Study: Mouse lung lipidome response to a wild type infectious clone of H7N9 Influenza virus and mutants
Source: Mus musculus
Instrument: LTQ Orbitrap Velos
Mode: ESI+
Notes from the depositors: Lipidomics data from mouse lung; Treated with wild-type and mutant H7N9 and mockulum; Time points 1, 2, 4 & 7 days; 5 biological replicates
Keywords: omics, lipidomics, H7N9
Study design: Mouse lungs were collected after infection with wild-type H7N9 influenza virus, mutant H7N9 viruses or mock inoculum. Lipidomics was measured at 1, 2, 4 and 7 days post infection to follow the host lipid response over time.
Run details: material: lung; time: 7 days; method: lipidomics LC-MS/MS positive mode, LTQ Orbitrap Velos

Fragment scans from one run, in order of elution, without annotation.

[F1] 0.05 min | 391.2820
mz,intensity
374.4283,2
373.2619,5
279.9445,3
279.1238,100
261.0296,24
259.9016,3
166.9443,23
148.9387,97
113.0787,30

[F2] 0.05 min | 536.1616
mz,intensity
415.0344,48
359.0265,17
344.9744,24
341.0161,11
299.0602,100
281.0496,79
223.0621,11
221.0829,13
167.0543,13
149.0440,60

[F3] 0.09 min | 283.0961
mz,intensity
265.2020,100
247.2685,21
239.1776,5
237.0786,8
227.1950,5
223.1714,5
149.0924,5
140.9722,5
139.0426,6
111.0735,11

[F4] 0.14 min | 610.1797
mz,intensity
425.3231,12
415.0347,9
400.9823,11
355.0677,100
299.0598,19
285.0080,30
281.0495,14
239.0935,13
221.0828,26
149.0440,15

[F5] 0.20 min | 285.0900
mz,intensity
285.0941,100
256.0976,9
244.1092,2
244.0857,2
241.0942,26
203.0167,3
200.0685,2
193.0209,12
191.0227,3
175.0283,2

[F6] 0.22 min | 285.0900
mz,intensity
268.1801,15
267.1656,35
256.1115,100
244.0808,10
243.0457,9
241.9225,16
241.0663,82
226.9908,7
214.0902,8
187.1349,8

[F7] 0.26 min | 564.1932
mz,intensity
548.1558,32
547.4897,80
546.6594,100
520.7697,93
501.6889,44
483.0738,55
478.1242,31
477.1436,51
466.3159,43
354.1815,31

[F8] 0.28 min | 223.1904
mz,intensity
207.0350,20
206.1486,84
205.1147,100
191.0542,30
180.1567,48
178.0884,34
176.9759,75
163.1393,14
152.1094,19
111.1471,34

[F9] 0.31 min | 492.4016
mz,intensity
475.3130,16
474.3253,27
449.3599,19
448.2324,12
447.3200,100
435.3390,11
429.9956,12
429.3684,7
421.2786,7
407.0201,7

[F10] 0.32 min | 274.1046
mz,intensity
274.1046,19
231.1095,6
231.0627,4
230.1021,10
214.0835,10
214.0639,7
203.0314,100
201.0159,15
190.0839,3
187.0602,2

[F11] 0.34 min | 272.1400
mz,intensity
272.1368,34
229.0947,82
229.0456,4
228.0867,26
212.0678,100
186.0523,7
185.0446,5
184.0367,4
158.0213,5
98.9749,13

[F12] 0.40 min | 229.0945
mz,intensity
229.0953,26
212.0680,23
187.0364,35
185.0448,100
169.0260,24
162.0288,27
159.0055,95
154.0027,33
144.0185,56
140.9950,29

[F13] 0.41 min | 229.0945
mz,intensity
212.8745,3
212.0415,100
211.0710,5
188.0215,15
186.0937,3
184.9742,14
172.0421,2
156.8356,2

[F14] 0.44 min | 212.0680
mz,intensity
190.0924,25
185.2024,19
184.0947,28
176.1863,26
170.1525,38
169.1707,22
167.9698,22
165.1534,17
153.1440,25
152.1061,100

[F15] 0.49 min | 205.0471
mz,intensity
188.1403,25
177.1134,7
164.0163,100
161.0454,45
149.1609,11
145.9271,8
143.0054,9
135.1396,13
121.1120,12
117.0977,8

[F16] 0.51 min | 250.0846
mz,intensity
233.1596,11
232.1499,22
228.0866,3
209.0547,3
206.9753,100
205.9728,63
205.0816,18
189.9807,6
165.0224,6
138.0641,5

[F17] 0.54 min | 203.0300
mz,intensity
185.1832,20
184.1671,9
171.1848,6
161.9024,100
160.9696,12
159.0567,14
157.0057,5
143.0058,12
142.1241,13
114.1373,7

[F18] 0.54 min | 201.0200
mz,intensity
177.9797,19
173.9924,18
170.0088,16
160.0132,40
159.9692,62
159.0055,54
157.0262,100
142.0028,65
140.9950,15
125.9716,16

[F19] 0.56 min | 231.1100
mz,intensity
231.1101,100
214.0835,25
190.0839,14
187.0604,96
187.0403,24
178.0238,7
174.0520,7
164.0446,9
161.0009,9
146.0342,20

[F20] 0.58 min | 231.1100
mz,intensity
217.0087,3
214.7878,5
214.1292,100
213.1120,10
204.1885,3
190.1413,43
188.1580,8
187.1279,59
174.0445,12
158.8990,3

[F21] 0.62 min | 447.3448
mz,intensity
431.0898,75
430.1653,11
429.0624,11
404.1801,8
388.2357,12
387.0508,14
307.1335,31
289.0599,100
149.0758,8
141.0379,65

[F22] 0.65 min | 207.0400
mz,intensity
198.2373,66
190.1836,100
179.0581,65
165.0987,61
163.0206,42
151.9044,32
151.0788,89
147.1669,45
113.1147,22
107.1122,27

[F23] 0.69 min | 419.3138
mz,intensity
402.1682,8
401.1238,23
361.0548,9
359.1805,10
293.1780,43
275.0880,100
274.2730,12
265.2451,11
148.9545,17
126.9747,71

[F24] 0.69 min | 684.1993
mz,intensity
359.0265,100
355.0676,24
341.0161,56
299.0604,20
285.0082,37
281.0493,15
239.0940,17
225.0416,38
221.0832,37
149.0440,47

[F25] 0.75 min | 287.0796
mz,intensity
227.0787,10
227.0287,7
225.0129,3
205.0469,23
201.0154,3
177.0665,100
111.0202,2
97.0045,3

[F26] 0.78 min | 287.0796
mz,intensity
270.1415,12
269.1102,24
258.0979,6
245.9834,13
242.2716,7
227.9364,6
226.9942,51
204.9902,46
203.0308,8
176.9840,100

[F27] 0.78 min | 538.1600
mz,intensity
417.0328,78
346.9719,31
301.0570,100
300.0606,39
299.0599,81
283.0470,69
282.0505,29
281.0496,60
151.0407,22
149.0440,87

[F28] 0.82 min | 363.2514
mz,intensity
346.0448,9
345.1391,21
321.8404,7
318.9954,7
303.1207,9
265.1412,18
247.0376,100
204.9939,20
148.9674,18
99.0510,40

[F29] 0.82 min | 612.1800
mz,intensity
402.9804,15
357.0655,100
356.0690,44
355.0680,65
299.0601,21
287.0062,23
285.0082,31
239.0939,18
221.0829,35
149.0439,29

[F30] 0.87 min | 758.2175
mz,intensity
415.0337,45
359.0262,54
355.0674,43
344.9723,19
341.0157,45
299.0602,100
281.0497,67
225.0417,22
221.0827,43
149.0440,62

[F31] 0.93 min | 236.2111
mz,intensity
219.0768,69
218.2108,88
195.0771,93
193.1577,95
192.0516,59
191.0993,100
176.1289,27
165.1271,51
159.0250,32
151.0911,45

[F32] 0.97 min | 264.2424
mz,intensity
247.2388,35
246.2364,65
221.0937,9
207.2563,6
206.0971,6
204.1026,12
193.1275,100
180.1399,9
179.1396,10
173.1764,6

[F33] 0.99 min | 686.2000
mz,intensity
667.8168,10
431.1033,100
430.1893,45
429.1118,59
371.0633,8
357.1653,11
356.0695,7
355.0239,21
343.0139,12
340.9987,8

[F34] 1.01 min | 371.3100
mz,intensity
355.0650,17
353.2072,9
330.0981,6
329.1182,7
311.1841,6
259.1666,100
241.1929,22
147.0623,27
129.0647,32
110.9889,6

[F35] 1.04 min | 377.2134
mz,intensity
360.9291,26
359.8752,42
359.1253,100
341.1905,31
335.6883,54
332.2139,61
317.1905,84
279.1774,38
274.1681,69
264.9882,24

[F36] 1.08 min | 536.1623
mz,intensity
415.0346,48
359.0269,15
344.9745,24
341.0161,11
299.0604,100
281.0498,77
223.0623,11
221.0833,13
167.0546,11
149.0441,55

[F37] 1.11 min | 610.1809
mz,intensity
418.9943,6
415.0344,8
400.9825,10
355.0682,100
299.0604,18
285.0083,25
281.0499,14
239.0938,11
221.0832,26
149.0442,15

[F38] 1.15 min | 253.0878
mz,intensity
235.0961,100
217.1067,22
210.9983,13
209.0582,25
207.2090,13
197.0946,19
195.0359,23
151.1436,7
139.0817,9
95.1041,6

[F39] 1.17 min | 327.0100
mz,intensity
250.9978,5
240.9869,3
174.9912,34
98.9838,100

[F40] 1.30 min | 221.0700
mz,intensity
203.2224,98
193.1520,38
180.0232,24
178.1574,43
176.0245,90
165.1358,36
162.1347,19
161.1016,100
150.1105,66
124.1033,30

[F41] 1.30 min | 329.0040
mz,intensity
268.2618,3
187.1096,2
176.9881,2
174.9915,4
98.9837,100

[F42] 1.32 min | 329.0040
mz,intensity
311.2345,10
286.1181,5
285.2283,5
269.1236,5
268.2691,9
257.1968,5
252.9575,100
250.9498,41
176.9483,5
174.9998,13

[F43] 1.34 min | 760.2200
mz,intensity
742.3899,46
575.7256,19
505.1186,100
504.2022,34
503.1888,42
431.0687,42
429.1939,21
283.0206,35
281.9861,26
281.0372,71

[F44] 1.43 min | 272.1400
mz,intensity
270.0743,8
229.0962,57
229.0475,13
228.0872,17
227.0682,10
212.0680,100
197.0434,8
184.0369,16
116.9675,31
98.9752,16

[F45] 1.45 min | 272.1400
mz,intensity
255.0652,25
254.1833,16
244.1011,2
229.9122,4
229.0269,100
228.1203,4
227.1436,6
226.1444,2
212.0002,5
201.1224,2

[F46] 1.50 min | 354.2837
mz,intensity
337.2481,49
336.3806,23
312.7550,6
309.2945,10
295.2869,4
283.0569,5
267.0387,8
255.2111,3
175.0266,63
103.0562,100

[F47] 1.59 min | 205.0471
mz,intensity
187.2135,65
175.1315,10
163.9604,100
163.0894,18
161.9079,16
161.1161,34
160.0872,8
148.8915,11
145.0652,8
109.0531,6

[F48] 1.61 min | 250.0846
mz,intensity
233.0861,8
208.1306,4
207.0132,100
206.1141,50
205.0339,13
190.0564,19
180.2342,5
176.1273,21
162.1624,4
151.1632,5

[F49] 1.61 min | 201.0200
mz,intensity
177.9797,24
173.9924,19
170.0089,18
160.0131,42
159.9692,80
159.0054,58
157.0262,100
142.0028,71
140.9950,18
118.9667,19

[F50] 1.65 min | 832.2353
mz,intensity
814.5087,17
647.6202,30
646.9169,10
577.1462,9
503.1562,19
429.0757,9
355.0933,100
281.0266,25
267.0476,9
221.0469,7

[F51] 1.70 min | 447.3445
mz,intensity
431.1503,72
430.1050,10
429.1783,24
402.1595,9
384.3243,10
307.1641,45
289.0950,100
141.1237,66
99.1370,16
85.0821,17

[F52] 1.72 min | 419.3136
mz,intensity
401.0524,21
383.0694,5
376.9359,6
375.0285,9
358.9872,6
293.1930,43
274.9995,100
148.9740,16
126.9849,71
85.0512,12

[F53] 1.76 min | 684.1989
mz,intensity
400.9814,15
359.0265,100
355.0683,30
341.0158,66
299.0602,18
285.0085,35
239.0938,21
225.0416,38
221.0832,39
149.0441,47

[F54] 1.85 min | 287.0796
mz,intensity
270.1551,9
269.2420,22
259.2395,5
258.1583,4
245.0690,5
243.0475,4
242.1684,3
227.0544,17
205.0427,12
177.0036,100

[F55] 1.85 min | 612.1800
mz,intensity
402.9824,15
357.0654,100
356.0683,39
355.0678,68
299.0593,18
287.0053,26
285.0074,30
239.0948,15
221.0831,29
149.0438,23

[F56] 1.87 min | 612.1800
mz,intensity
595.0362,7
593.9896,6
579.1730,6
357.6678,6
357.0627,100
356.0928,41
355.0786,53
283.1781,8
281.0910,6
221.1378,6

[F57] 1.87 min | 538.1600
mz,intensity
417.0332,63
346.9718,29
301.0576,100
300.0608,35
299.0600,74
283.0470,69
282.0498,25
281.0495,47
151.0408,23
149.0441,79

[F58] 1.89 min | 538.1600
mz,intensity
521.1152,100
520.1224,6
505.0718,38
282.9839,12
282.0518,6
280.9893,6

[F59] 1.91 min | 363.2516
mz,intensity
346.0081,3
345.0675,20
327.2690,3
321.6844,4
303.2747,3
265.0869,16
252.2018,2
247.0552,100
148.9729,23
99.0747,32

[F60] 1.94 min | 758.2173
mz,intensity
415.0335,46
359.0269,71
355.0678,38
341.0163,39
299.0602,100
281.0499,77
239.0929,20
225.0407,29
221.0830,37
149.0441,76

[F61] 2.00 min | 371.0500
mz,intensity
355.1100,33
353.2245,17
328.9637,23
311.0404,6
259.1172,100
241.0794,36
195.0033,7
147.0092,28
128.9602,37
111.0253,7

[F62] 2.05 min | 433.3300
mz,intensity
345.9718,2
320.9186,4
223.9559,2
210.9487,22
208.9517,18
176.8446,2
149.0229,7
122.0278,2
98.9837,100

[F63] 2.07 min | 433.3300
mz,intensity
416.0359,26
415.1213,22
323.9799,12
322.8582,70
320.8562,100
289.1551,17
275.1631,27
210.8811,13
141.0840,16
127.0953,14

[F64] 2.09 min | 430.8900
mz,intensity
414.2801,4
413.1080,9
386.2885,5
367.3420,7
342.9657,28
342.0904,15
341.0554,10
320.8930,100
318.8735,47
208.9077,11

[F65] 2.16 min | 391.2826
mz,intensity
373.2175,4
279.0722,97
260.9680,27
166.9049,20
148.9086,100
113.0383,39

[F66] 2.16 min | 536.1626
mz,intensity
415.0348,47
359.0269,15
344.9746,24
341.0164,9
299.0604,100
281.0499,80
223.0623,11
221.0832,12
167.0545,14
149.0441,60

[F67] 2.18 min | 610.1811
mz,intensity
418.9943,6
415.0355,9
400.9825,12
355.0684,100
299.0605,18
285.0083,30
281.0501,14
239.0939,13
221.0833,26
149.0443,16

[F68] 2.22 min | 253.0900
mz,intensity
236.0234,6
235.2253,100
217.1462,25
211.1052,5
209.0714,7
207.2630,11
197.1425,4
195.1496,34
143.1355,5
137.1795,4

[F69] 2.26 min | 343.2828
mz,intensity
326.4067,40
325.2449,100
299.2880,16
298.1602,30
281.0647,24
243.0561,65
240.2696,58
231.1281,91
119.0504,47
104.0681,18

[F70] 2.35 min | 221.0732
mz,intensity
203.2069,70
193.2043,26
185.1919,6
179.9971,20
179.1595,100
175.9821,8
165.1459,23
163.0330,7
161.0016,14
154.9470,7

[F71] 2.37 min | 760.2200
mz,intensity
742.4281,37
575.4549,45
505.1658,100
504.2009,40
503.1557,41
431.1572,32
429.0861,26
283.0927,33
282.0197,34
281.0194,54

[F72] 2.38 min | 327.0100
mz,intensity
251.0469,3
233.0353,5
174.9911,14
153.0688,3
98.9837,100

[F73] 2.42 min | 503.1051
mz,intensity
485.0444,62
476.1658,14
467.2086,18
457.8719,22
442.8997,36
432.0715,17
415.0737,40
382.0313,15
281.0801,100
221.1158,16

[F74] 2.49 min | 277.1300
mz,intensity
244.9975,21
234.9039,28
233.0578,100
231.0427,27
206.0293,54
205.0270,27
199.0377,20
188.8618,17
176.8606,17
98.9748,17

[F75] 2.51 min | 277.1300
mz,intensity
260.0942,13
259.2392,21
236.8124,13
234.2328,22
233.1176,29
231.1580,27
221.2710,14
206.0529,37
203.0142,100
199.0286,12

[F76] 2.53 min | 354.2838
mz,intensity
337.1859,72
336.1140,20
319.2743,7
318.1358,4
309.0653,18
295.1509,3
291.1461,4
266.9350,11
175.0241,84
103.0466,100

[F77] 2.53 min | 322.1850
mz,intensity
304.1956,3
304.0250,3
277.0221,45
259.0109,5
255.0488,3
244.9961,91
199.0352,100
181.0249,11
157.0486,7
147.0212,5

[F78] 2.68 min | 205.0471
mz,intensity
187.9995,23
187.0526,65
175.0015,10
164.0027,21
163.0227,11
159.1450,12
147.0602,21
144.9984,100
102.1111,14
85.0933,46

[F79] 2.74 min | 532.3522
mz,intensity
532.3519,4
487.2947,27
431.2324,80
375.1702,100
319.1080,5

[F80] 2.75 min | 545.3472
mz,intensity
528.3658,46
527.3492,100
503.2765,56
500.2672,28
489.2899,59
487.5484,21
485.3694,45
482.3770,27
373.3158,26
369.2376,34

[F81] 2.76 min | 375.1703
mz,intensity
375.1706,19
319.1082,85
263.0456,100

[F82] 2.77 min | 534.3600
mz,intensity
534.3551,9
493.2192,4
489.3019,37
479.3641,4
433.2388,94
432.2353,39
431.2337,7
377.1765,100
376.1736,75
375.1696,16

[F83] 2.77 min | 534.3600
mz,intensity
489.2971,100
488.3390,43
487.3373,4
433.2363,17
432.2468,14
431.2578,3

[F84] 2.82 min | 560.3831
mz,intensity
543.3801,20
542.3267,48
515.3513,18
504.3439,12
497.4165,10
487.3372,100
486.6500,10
431.3545,14
388.3629,14
361.3862,8

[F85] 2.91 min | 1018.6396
mz,intensity
1001.5601,61
1000.6648,100
982.8615,19
973.5266,16
962.5043,14
959.8837,13
958.6470,15
848.0309,14
658.0665,19
516.4395,16

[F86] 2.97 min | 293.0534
mz,intensity
274.9925,56
260.9571,98
242.9477,16
215.0170,100
197.0038,39

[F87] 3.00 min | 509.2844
mz,intensity
492.3823,13
491.3337,52
473.2695,25
464.3987,7
454.3239,5
453.3055,14
449.2393,8
446.3368,4
417.2705,12
337.2373,100

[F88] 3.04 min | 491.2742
mz,intensity
491.2690,5
474.3041,15
473.2762,100
446.4262,6
435.2386,29
434.3823,8
417.1589,11
337.2245,32
263.2502,7
155.0160,6

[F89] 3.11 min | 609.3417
mz,intensity
592.3721,17
591.4482,12
590.5546,2
573.3691,3
488.3083,2
487.3036,100
431.2287,7
355.1299,6
123.0478,3

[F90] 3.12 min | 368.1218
mz,intensity
273.0271,10
245.0772,33
227.0664,32
197.0560,45
167.0454,8
149.0356,6
127.0148,100
106.0858,9
101.0593,5
97.0045,22

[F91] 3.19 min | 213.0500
mz,intensity
195.1256,76
183.0391,18
181.0679,14
177.1786,16
167.1732,9
153.1227,7
116.9814,12
113.0086,100
101.0993,12
83.0663,27

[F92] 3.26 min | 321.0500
mz,intensity
304.1258,10
303.1542,74
302.3031,13
289.0770,16
285.3185,14
279.0463,14
276.2203,29
261.0807,20
250.2311,13
194.9731,100

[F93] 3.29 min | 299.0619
mz,intensity
299.0616,100
267.0355,23
221.0753,1
221.0170,2
217.0799,24
211.0562,2
203.0642,21
173.0539,5
135.0024,3
103.0126,7

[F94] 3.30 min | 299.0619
mz,intensity
282.2520,7
281.2602,26
267.0536,30
255.1539,9
253.2106,6
239.1579,10
233.0793,6
217.0465,100
198.9830,6
182.1443,7

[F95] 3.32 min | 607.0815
mz,intensity
589.6129,17
575.4041,12
563.8998,10
562.7888,8
549.4099,10
547.4612,16
524.9404,55
509.0329,16
404.1391,8
314.9945,100

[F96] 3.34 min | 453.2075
mz,intensity
435.0883,18
421.0615,17
411.0778,15
408.9284,11
395.1000,10
392.9919,19
371.0725,31
349.0137,39
347.8740,13
346.9826,100

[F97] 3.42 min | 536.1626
mz,intensity
415.0345,46
359.0269,15
344.9745,24
341.0161,11
299.0603,100
281.0498,76
223.0625,11
221.0833,12
167.0545,13
149.0441,60

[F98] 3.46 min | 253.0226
mz,intensity
235.9756,5
235.1015,100
217.2586,17
209.0294,25
207.1053,6
197.1377,7
195.1122,10
193.0803,6
169.0829,5
147.1154,4

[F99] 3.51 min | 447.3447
mz,intensity
431.0869,100
430.0962,7
429.2009,5
403.8127,4
402.9384,5
307.0827,24
289.1368,63
287.8936,5
141.0430,49
99.0974,7

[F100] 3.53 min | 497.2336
mz,intensity
481.7588,44
480.3016,55
479.3185,86
461.8786,65
452.7754,77
437.9509,50
437.2131,100
409.0171,31
332.9860,28
320.7279,38
